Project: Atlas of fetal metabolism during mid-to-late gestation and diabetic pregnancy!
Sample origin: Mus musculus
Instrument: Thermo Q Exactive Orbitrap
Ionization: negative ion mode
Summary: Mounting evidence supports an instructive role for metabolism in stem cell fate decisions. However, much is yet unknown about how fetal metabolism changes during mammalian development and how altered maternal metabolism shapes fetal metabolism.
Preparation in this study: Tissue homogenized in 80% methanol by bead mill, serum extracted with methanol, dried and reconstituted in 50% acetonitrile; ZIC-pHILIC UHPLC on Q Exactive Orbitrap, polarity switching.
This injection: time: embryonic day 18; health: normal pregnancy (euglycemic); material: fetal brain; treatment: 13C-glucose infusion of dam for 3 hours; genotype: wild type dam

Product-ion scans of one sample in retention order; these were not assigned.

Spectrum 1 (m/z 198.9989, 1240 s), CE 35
Large (>15%): 58.992 / 68.994 / 128.995 / 154.958 | Small (<15%): 78.958 / 130.992 / 146.986

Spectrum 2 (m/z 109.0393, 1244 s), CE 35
Large (>15%): 61.512 / 72.891 / 97.852

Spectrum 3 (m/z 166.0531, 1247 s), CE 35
Large (>15%): 79.956 / 166.053 | Small (<15%): 56.994 / 60.992 / 68.994 / 80.964 / 122.031 / 122.966 / 140.977

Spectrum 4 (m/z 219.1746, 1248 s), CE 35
Large (>15%): 219.175 | Small (<15%): 219.096 / 219.140 / 219.221 / 219.264

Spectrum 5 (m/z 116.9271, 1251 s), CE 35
Large (>15%): 60.992 / 72.968 / 73.028 / 116.927 | Small (<15%): 74.992 / 90.970 / 99.925

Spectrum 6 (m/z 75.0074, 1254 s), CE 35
Large (>15%): 75.007 | Small (<15%): 55.211 / 57.432 / 72.992 / 73.028

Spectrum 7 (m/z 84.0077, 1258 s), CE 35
Large (>15%): 50.331 / 53.554 / 56.860 / 67.627

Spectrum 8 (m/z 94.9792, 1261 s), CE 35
Large (>15%): 76.969 / 94.979

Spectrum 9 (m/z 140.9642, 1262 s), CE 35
Large (>15%): 74.992 | Small (<15%): 56.994 / 75.993 / 140.965

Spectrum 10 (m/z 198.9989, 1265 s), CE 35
Large (>15%): 58.992 / 68.994 / 128.995 / 154.958 | Small (<15%): 78.958 / 90.970 / 132.983 / 146.986

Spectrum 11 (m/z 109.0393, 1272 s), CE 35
Large (>15%): 51.120 / 74.855 / 76.355 / 85.111 / 97.132

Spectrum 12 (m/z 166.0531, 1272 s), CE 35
Large (>15%): 79.956 / 166.053 | Small (<15%): 60.992 / 68.994 / 80.964 / 122.032 / 122.966 / 140.977

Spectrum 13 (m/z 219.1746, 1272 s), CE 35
Large (>15%): 219.175 | Small (<15%): 219.090 / 219.210 / 219.249 / 219.272

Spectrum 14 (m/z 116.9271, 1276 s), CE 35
Large (>15%): 60.992 / 72.968 / 73.028 / 99.924 / 116.927 | Small (<15%): 74.992 / 88.085 / 90.970

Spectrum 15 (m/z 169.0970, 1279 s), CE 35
Large (>15%): 94.991 / 169.097 | Small (<15%): 103.078 / 125.096 / 150.936

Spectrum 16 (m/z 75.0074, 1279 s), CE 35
Large (>15%): 75.007 | Small (<15%): 51.545 / 55.917 / 61.253 / 65.021 / 66.325 / 71.629 / 72.992

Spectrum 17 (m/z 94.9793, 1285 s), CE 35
Large (>15%): 76.969 / 94.979

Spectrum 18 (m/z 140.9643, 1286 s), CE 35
Large (>15%): 74.992 | Small (<15%): 56.994 / 75.993 / 140.964

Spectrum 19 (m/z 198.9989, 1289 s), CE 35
Large (>15%): 58.992 / 68.994 / 128.995 / 146.986 / 154.959 | Small (<15%): 78.958 / 180.955

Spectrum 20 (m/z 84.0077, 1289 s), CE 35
Large (>15%): 65.046 / 67.605 / 70.151 / 79.075

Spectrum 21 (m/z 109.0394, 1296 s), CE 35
Large (>15%): 53.581 / 53.694 / 66.924 / 72.917 / 94.890 / 100.736 / 106.573

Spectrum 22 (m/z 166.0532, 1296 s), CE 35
Large (>15%): 79.956 / 166.053 | Small (<15%): 60.992 / 68.994 / 80.964 / 122.031 / 122.966 / 140.977

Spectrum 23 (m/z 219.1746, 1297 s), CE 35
Large (>15%): 219.175 | Small (<15%): 219.081 / 219.255

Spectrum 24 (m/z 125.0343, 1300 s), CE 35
Large (>15%): 55.423 / 63.307 / 89.360 / 91.242 / 95.212 / 125.035

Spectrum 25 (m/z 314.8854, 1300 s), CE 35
Large (>15%): 296.874 / 314.884 | Small (<15%): 91.121 / 169.014 / 248.927 / 274.891

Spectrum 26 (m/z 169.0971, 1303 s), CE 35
Large (>15%): 94.992 / 150.937 / 169.097 | Small (<15%): 71.012 / 129.040 / 149.135

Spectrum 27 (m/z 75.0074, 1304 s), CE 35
Large (>15%): 75.007 | Small (<15%): 51.425 / 59.591 / 72.992

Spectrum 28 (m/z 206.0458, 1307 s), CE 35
Large (>15%): 166.053 | Small (<15%): 56.994 / 74.992 / 79.956 / 140.964 / 188.938

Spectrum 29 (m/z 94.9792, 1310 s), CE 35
Large (>15%): 76.969 / 94.979 | Small (<15%): 58.970

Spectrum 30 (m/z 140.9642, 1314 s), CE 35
Large (>15%): 74.992 | Small (<15%): 75.993

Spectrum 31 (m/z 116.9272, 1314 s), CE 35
Large (>15%): 60.992 / 72.968 / 73.028 / 99.924 / 116.927 | Small (<15%): 59.012 / 74.992 / 90.970

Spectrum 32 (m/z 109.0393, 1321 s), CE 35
Large (>15%): 57.686 / 65.626 / 69.623 / 70.749

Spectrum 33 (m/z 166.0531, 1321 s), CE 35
Large (>15%): 79.956 / 166.053 | Small (<15%): 56.994 / 60.992 / 68.994 / 79.935 / 80.964 / 122.966 / 140.977

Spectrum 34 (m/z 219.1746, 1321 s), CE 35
Large (>15%): 219.175 | Small (<15%): 219.079 / 219.118 / 219.140 / 219.219 / 219.260

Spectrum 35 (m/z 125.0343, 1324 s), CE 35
Large (>15%): 57.413 / 61.817 / 70.303 / 84.617 / 109.717

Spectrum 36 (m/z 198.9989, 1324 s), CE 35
Large (>15%): 58.992 / 68.994 / 128.995 / 146.986 / 154.959 | Small (<15%): 78.958 / 132.983 / 172.976

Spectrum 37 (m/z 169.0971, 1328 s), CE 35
Large (>15%): 94.992 / 125.096 / 169.097 | Small (<15%): 112.096 / 129.985 / 150.937

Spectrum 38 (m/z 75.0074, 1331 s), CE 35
Large (>15%): 75.007 | Small (<15%): 63.269 / 72.992 / 73.028

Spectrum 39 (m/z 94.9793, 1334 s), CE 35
Large (>15%): 76.969 / 94.979

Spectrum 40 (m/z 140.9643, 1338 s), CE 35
Large (>15%): 74.992 | Small (<15%): 56.994 / 60.992 / 75.993 / 140.965

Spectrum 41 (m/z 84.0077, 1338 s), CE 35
Large (>15%): 61.109 / 61.760 / 78.793

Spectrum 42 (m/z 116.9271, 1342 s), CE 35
Large (>15%): 60.992 / 72.968 / 73.028 / 99.924 / 116.927 | Small (<15%): 51.925 / 59.012 / 74.992

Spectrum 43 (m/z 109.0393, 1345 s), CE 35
Large (>15%): 62.341 / 69.357 / 70.029 / 70.328 / 76.344 / 83.616 / 84.891

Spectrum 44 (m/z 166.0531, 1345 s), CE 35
Large (>15%): 79.956 / 166.053 | Small (<15%): 56.994 / 60.992 / 68.994 / 80.964 / 122.966 / 140.977

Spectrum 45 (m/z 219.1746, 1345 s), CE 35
Large (>15%): 219.175 | Small (<15%): 219.085 / 219.130 / 219.209 / 219.252

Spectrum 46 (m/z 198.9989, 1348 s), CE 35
Large (>15%): 58.992 / 68.994 / 128.995 / 146.986 / 154.959 | Small (<15%): 78.958

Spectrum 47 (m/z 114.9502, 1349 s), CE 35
Large (>15%): 71.012 / 114.950 | Small (<15%): 59.013 / 68.994 / 71.049 / 74.992 / 87.055

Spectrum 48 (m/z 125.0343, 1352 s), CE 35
Large (>15%): 56.260 / 56.358 / 60.665 / 66.865 / 67.029 / 84.076 / 107.219 / 125.034

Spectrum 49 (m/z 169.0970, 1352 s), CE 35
Large (>15%): 169.097 | Small (<15%): 71.012 / 88.075 / 125.096 / 142.123 / 150.937

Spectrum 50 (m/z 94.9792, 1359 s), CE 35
Large (>15%): 76.969 / 94.979

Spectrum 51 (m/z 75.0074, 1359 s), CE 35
Large (>15%): 75.007 | Small (<15%): 54.392 / 72.992
